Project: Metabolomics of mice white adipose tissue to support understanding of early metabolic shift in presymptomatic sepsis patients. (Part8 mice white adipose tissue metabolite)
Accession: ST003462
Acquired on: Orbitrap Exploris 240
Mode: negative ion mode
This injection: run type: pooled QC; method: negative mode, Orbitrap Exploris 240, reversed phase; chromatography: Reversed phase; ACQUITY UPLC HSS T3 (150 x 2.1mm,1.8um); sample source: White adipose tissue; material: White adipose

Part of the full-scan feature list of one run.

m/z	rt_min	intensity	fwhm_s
426.930	5.58	5.0e4	3
630.867	5.58	4.9e4	3
158.908	5.58	4.6e4	14
290.934	5.58	4.1e4	3
321.972	5.58	4.0e4	3
445.904	5.58	3.6e4	3
247.112	5.59	1.5e5	3
134.988	5.59	1.0e5	56
161.894	5.59	5.1e4	16
228.960	5.59	4.3e4	30
188.888	5.59	3.5e4	12
256.955	5.60	1.6e5	63
195.811	5.61	6.1e4	14
199.805	5.61	4.1e4	4
141.913	5.61	3.6e4	15
223.840	5.61	3.4e4	13
197.902	5.62	1.8e5	34
163.941	5.62	7.9e4	28
465.787	5.62	7.3e4	26
179.936	5.62	4.9e4	40
258.146	5.62	4.1e4	3
179.981	5.62	3.8e4	14
611.717	5.62	3.3e4	28
201.125	5.63	3.9e4	3
293.114	5.66	1.9e5	3
453.787	5.66	6.5e4	52
279.135	5.67	1.7e5	3
340.836	5.67	4.5e4	75
415.231	5.67	3.5e4	2
189.858	5.68	1.6e5	68
280.869	5.68	3.1e4	69
187.109	5.69	5.6e4	3
221.842	5.70	1.6e5	44
187.873	5.70	7.6e4	13
255.822	5.70	7.1e4	33
133.907	5.70	6.5e4	13
122.894	5.70	4.2e4	14
172.830	5.71	8.7e4	55
267.848	5.71	4.7e4	32
228.846	5.72	6.7e4	9
244.130	5.74	1.9e5	3
161.850	5.74	1.3e5	13
163.847	5.74	1.1e5	13
209.834	5.74	1.1e5	13
148.879	5.74	8.7e4	12
129.867	5.74	8.6e4	13
223.902	5.74	7.7e4	13
257.819	5.74	7.5e4	25
197.808	5.74	7.0e4	14
123.878	5.74	6.6e4	26
213.873	5.74	5.8e4	12
153.913	5.74	5.6e4	13
656.715	5.74	5.6e4	12
189.870	5.74	5.0e4	12
283.856	5.74	4.9e4	6
242.887	5.74	4.4e4	12
240.872	5.74	4.1e4	6
185.875	5.74	4.0e4	6
165.844	5.74	4.0e4	12
230.843	5.74	3.9e4	12
143.884	5.74	3.5e4	12
309.857	5.74	3.1e4	19
285.853	5.74	3.1e4	9
494.790	5.76	7.7e4	67
174.829	5.76	4.1e4	18
252.830	5.76	3.9e4	30
556.720	5.76	3.9e4	28
279.135	5.77	5.2e4	3
593.310	5.78	4.9e4	3
88.040	5.79	1.7e5	3
343.976	5.79	1.7e5	3
344.965	5.79	1.5e5	3
317.020	5.79	1.5e5	3
272.024	5.79	1.2e5	3
318.028	5.79	1.0e5	3
345.972	5.79	9.8e4	3
288.067	5.79	8.0e4	3
259.130	5.79	7.8e4	3
417.953	5.79	7.8e4	3
286.091	5.79	6.9e4	2
380.942	5.79	5.0e4	3
329.998	5.79	5.0e4	3
407.924	5.79	4.7e4	3
235.109	5.81	1.7e5	3
382.100	5.81	6.2e4	3
408.789	5.81	3.4e4	67
204.124	5.82	1.6e5	3
170.833	5.82	1.3e5	61
247.112	5.82	7.1e4	3
377.183	5.82	3.8e4	3
318.117	5.82	3.2e4	3
286.177	5.83	3.1e4	3
168.836	5.84	9.9e4	63
221.093	5.85	1.2e5	3
257.913	5.85	8.5e4	69
346.047	5.86	1.2e5	3
231.871	5.86	1.0e5	66
336.018	5.86	9.5e4	3
133.907	5.86	7.2e4	23
301.049	5.86	5.4e4	3
325.989	5.86	4.5e4	2
496.790	5.86	3.4e4	28
263.866	5.86	3.1e4	36
201.889	5.88	1.0e5	12
233.096	5.88	9.3e4	3
511.793	5.88	8.2e4	36
199.899	5.88	6.3e4	19
203.886	5.88	6.1e4	22
279.905	5.88	5.6e4	12
252.916	5.88	5.2e4	23
246.965	5.88	5.0e4	18
289.934	5.88	4.6e4	21
554.720	5.90	7.7e4	27
265.877	5.90	4.5e4	60
98.907	5.91	4.9e4	46
143.865	5.91	4.8e4	63
279.084	5.91	4.5e4	3
146.935	5.91	3.3e4	15
316.801	5.92	1.0e5	61
141.868	5.92	6.5e4	63
330.955	5.93	6.5e4	3
265.851	5.93	6.4e4	46
199.887	5.93	5.9e4	84
340.984	5.93	4.6e4	2
219.863	5.94	1.2e5	21
238.875	5.94	1.1e5	21
391.210	5.94	8.8e4	2
293.885	5.94	5.8e4	11
157.899	5.94	5.6e4	19
91.912	5.94	5.3e4	69
311.107	5.94	5.2e4	4
229.156	5.96	1.4e5	3
248.903	5.96	8.6e4	23
93.035	5.96	7.4e4	3
150.876	5.97	3.3e4	22
242.852	5.98	5.0e4	65
358.198	5.99	4.2e4	3
318.798	6.00	6.1e4	71
262.858	6.00	3.4e4	30
245.114	6.01	1.7e5	3
185.884	6.01	4.5e4	58
214.880	6.01	4.0e4	67
191.932	6.01	3.1e4	7
227.104	6.02	1.7e5	3
308.864	6.02	9.5e4	77
130.875	6.02	6.5e4	38
298.835	6.02	5.8e4	38
174.865	6.02	5.3e4	83
300.193	6.02	3.3e4	3
130.087	6.02	3.1e4	5
123.902	6.05	1.1e5	71
233.097	6.06	1.9e5	3
293.151	6.06	1.4e5	3
129.056	6.06	7.5e4	4
134.875	6.07	4.4e4	73
204.897	6.08	7.2e4	70
124.886	6.08	3.9e4	27
171.012	6.09	1.3e5	4
275.880	6.09	5.9e4	65
330.204	6.11	9.0e4	3
210.884	6.11	6.3e4	70
639.803	6.11	6.0e4	3
375.171	6.11	4.4e4	3
599.317	6.12	7.0e4	3
357.250	6.12	6.7e4	3
364.049	6.12	5.0e4	3
201.124	6.12	3.6e4	5
288.157	6.13	9.3e4	3
346.162	6.13	8.0e4	3
221.093	6.13	7.5e4	3
212.882	6.13	5.1e4	67
187.842	6.13	4.6e4	62
261.128	6.14	1.2e5	3
250.884	6.14	6.2e4	82
315.118	6.14	5.9e4	5
324.835	6.14	4.6e4	23
203.082	6.15	1.7e5	3
875.420	6.15	1.7e5	3
349.013	6.15	1.6e5	3
348.005	6.15	1.2e5	3
285.909	6.15	5.0e4	64
271.070	6.15	3.9e4	3
417.000	6.15	3.8e4	2
92.920	6.16	1.2e5	82
293.151	6.16	1.0e5	3
374.078	6.16	4.0e4	5
494.943	6.16	3.7e4	3
257.060	6.16	3.4e4	2
817.897	6.17	6.9e4	3
145.051	6.17	6.1e4	5
366.215	6.17	5.6e4	3
552.782	6.17	4.7e4	3
859.407	6.18	1.3e5	3
117.056	6.19	1.6e5	3
380.031	6.19	8.8e4	3
243.033	6.19	4.1e4	4
330.167	6.20	5.1e4	5
129.056	6.22	1.5e5	4
392.183	6.22	1.1e5	3
405.251	6.22	6.6e4	3
210.867	6.22	6.1e4	56
388.173	6.22	4.6e4	2
254.929	6.22	4.2e4	3
274.986	6.22	3.8e4	2
240.855	6.23	1.0e5	73
220.896	6.23	5.4e4	66
158.847	6.23	5.1e4	38
197.890	6.24	1.8e5	85
238.858	6.24	1.5e5	72
155.897	6.24	6.0e4	51
261.128	6.25	7.6e4	3
322.141	6.25	3.3e4	3
136.872	6.26	4.8e4	58
193.839	6.26	3.1e4	54
101.941	6.27	8.3e4	13
233.861	6.27	6.3e4	65
279.099	6.28	9.6e4	3
575.755	6.28	8.4e4	2
261.088	6.28	6.1e4	3
372.214	6.30	9.6e4	3
379.930	6.30	7.6e4	3
314.891	6.30	7.0e4	3
361.924	6.30	3.6e4	3
267.953	6.30	3.6e4	3
387.959	6.31	1.5e5	3
302.914	6.31	1.1e5	4
324.920	6.31	8.0e4	4
309.947	6.31	5.7e4	3
295.880	6.31	5.6e4	3
294.880	6.31	4.2e4	11
351.896	6.31	4.1e4	3
369.901	6.31	4.0e4	5
354.021	6.32	1.3e5	3
366.046	6.32	9.7e4	3
356.017	6.32	7.8e4	3
407.194	6.32	6.8e4	3
319.052	6.32	6.2e4	2
158.082	6.32	3.6e4	2
168.875	6.32	3.5e4	77
328.073	6.32	3.1e4	3
511.234	6.33	1.1e5	3
329.081	6.33	8.1e4	3
357.251	6.33	5.2e4	3
576.760	6.33	4.6e4	3
267.081	6.34	8.6e4	3
165.019	6.35	1.5e5	5
153.900	6.35	1.5e5	85
121.029	6.35	9.9e4	5
261.864	6.35	4.0e4	22
263.140	6.37	9.1e4	3
270.971	6.38	5.5e4	71
517.780	6.38	3.2e4	22
630.290	6.40	9.5e4	3
949.456	6.40	3.8e4	3
207.976	6.41	5.5e4	69
224.909	6.41	3.6e4	9
376.039	6.42	1.5e5	3
368.008	6.42	1.2e5	3
336.106	6.42	9.9e4	3
375.021	6.42	7.6e4	3
330.034	6.42	5.1e4	3
321.872	6.42	3.6e4	68
133.907	6.43	5.2e4	35
919.478	6.43	4.7e4	3
178.051	6.44	1.7e5	3
438.073	6.45	6.7e4	3
367.013	6.45	5.9e4	5
377.042	6.45	4.8e4	3
428.045	6.45	4.6e4	3
213.964	6.46	1.5e5	4
232.119	6.46	8.7e4	3
314.209	6.46	3.9e4	3
138.907	6.47	1.7e5	101
159.916	6.47	1.2e5	77
253.919	6.47	1.1e5	70
246.992	6.47	6.6e4	3
419.241	6.47	3.7e4	3
149.887	6.48	1.9e5	73
151.884	6.48	6.8e4	69
357.214	6.48	5.6e4	3
269.975	6.48	4.3e4	5
332.165	6.48	4.3e4	6
206.855	6.48	3.8e4	29
248.887	6.50	1.8e5	91
456.294	6.51	1.2e5	3
406.050	6.51	8.0e4	3
271.166	6.51	7.1e4	3
363.065	6.52	8.7e4	3
195.874	6.52	8.2e4	67
499.239	6.52	4.1e4	4
339.154	6.52	3.0e4	3
400.031	6.53	7.9e4	3
388.005	6.53	7.3e4	3
331.128	6.53	6.5e4	3
257.049	6.53	5.2e4	3
785.898	6.54	1.2e5	3
295.112	6.54	7.7e4	3
137.024	6.54	7.0e4	3
406.198	6.54	5.8e4	3
508.241	6.54	5.4e4	3
599.775	6.54	4.8e4	3
385.246	6.55	6.7e4	5
343.199	6.56	6.6e4	3
134.914	6.56	4.5e4	69
330.204	6.57	1.5e5	3
316.188	6.58	7.4e4	3
271.929	6.58	5.7e4	60
378.065	6.60	1.9e5	3
243.890	6.60	1.2e5	71
213.915	6.60	1.0e5	86
234.924	6.60	6.5e4	49
169.925	6.60	5.9e4	71
167.928	6.61	1.7e5	86
300.193	6.61	1.2e5	3
371.266	6.61	7.8e4	3
224.895	6.61	6.4e4	27
286.177	6.61	5.9e4	3
391.199	6.61	5.4e4	3
366.146	6.61	3.8e4	4
313.955	6.61	3.3e4	6
764.392	6.61	3.0e4	3
399.273	6.62	1.2e5	2
714.881	6.62	3.2e4	4
192.993	6.63	1.8e5	87
154.974	6.63	4.7e4	62
178.904	6.63	3.9e4	49
289.895	6.63	3.1e4	59
192.067	6.64	1.0e5	3
357.214	6.64	6.8e4	3
214.926	6.64	4.3e4	44
159.066	6.65	6.2e4	4
485.223	6.65	5.1e4	5
94.917	6.65	4.0e4	60
873.938	6.66	1.6e5	3
371.230	6.66	1.0e5	3
316.188	6.66	9.3e4	4
344.183	6.68	7.8e4	3
211.018	6.68	6.8e4	2
178.880	6.68	4.6e4	83
388.094	6.69	1.3e5	3
378.065	6.69	8.7e4	2
341.935	6.70	1.6e5	5
358.198	6.70	1.2e5	3
225.008	6.70	1.1e5	8
330.204	6.71	1.3e5	3
295.112	6.71	1.0e5	3
791.906	6.71	5.5e4	3
334.123	6.71	4.3e4	2
357.011	6.71	3.6e4	7
152.978	6.73	6.2e4	66
245.887	6.73	4.8e4	48
392.183	6.73	4.0e4	5
529.213	6.73	3.9e4	3
121.029	6.74	1.5e5	3
350.172	6.74	1.1e5	3
331.906	6.74	1.0e5	6
487.160	6.74	8.7e4	3
646.848	6.74	8.2e4	2
565.177	6.74	7.6e4	2
371.230	6.74	6.1e4	3
405.251	6.74	5.2e4	3
364.188	6.74	3.4e4	6
452.238	6.75	1.3e5	3
401.241	6.75	7.4e4	3
374.222	6.75	7.0e4	3
101.981	6.75	6.5e4	47
334.177	6.75	4.5e4	4
422.078	6.76	1.7e5	3
207.012	6.76	9.3e4	3
412.050	6.78	8.8e4	3
377.080	6.78	3.1e4	3
762.396	6.79	9.5e4	3
168.989	6.79	6.8e4	3
115.076	6.79	5.0e4	3
399.261	6.79	4.9e4	6
321.095	6.80	9.8e4	3
435.239	6.80	8.8e4	3
462.257	6.80	8.7e4	3
159.066	6.80	5.8e4	5
929.133	6.80	5.6e4	3
445.267	6.80	4.3e4	5
344.219	6.80	3.9e4	3
442.217	6.81	1.7e5	3
390.171	6.81	6.0e4	3
316.167	6.82	6.0e4	3
392.219	6.82	5.3e4	3
271.065	6.83	5.7e4	3
371.230	6.83	5.7e4	4
405.251	6.83	3.3e4	4
314.209	6.84	2.0e5	3
412.049	6.84	1.6e5	3
428.202	6.84	7.2e4	3
330.204	6.84	6.5e4	3
331.036	6.84	5.6e4	3
377.041	6.84	5.4e4	3
247.119	6.84	4.9e4	3
391.149	6.84	4.7e4	2
402.021	6.84	4.7e4	3
377.081	6.84	4.4e4	3
345.143	6.84	4.0e4	3
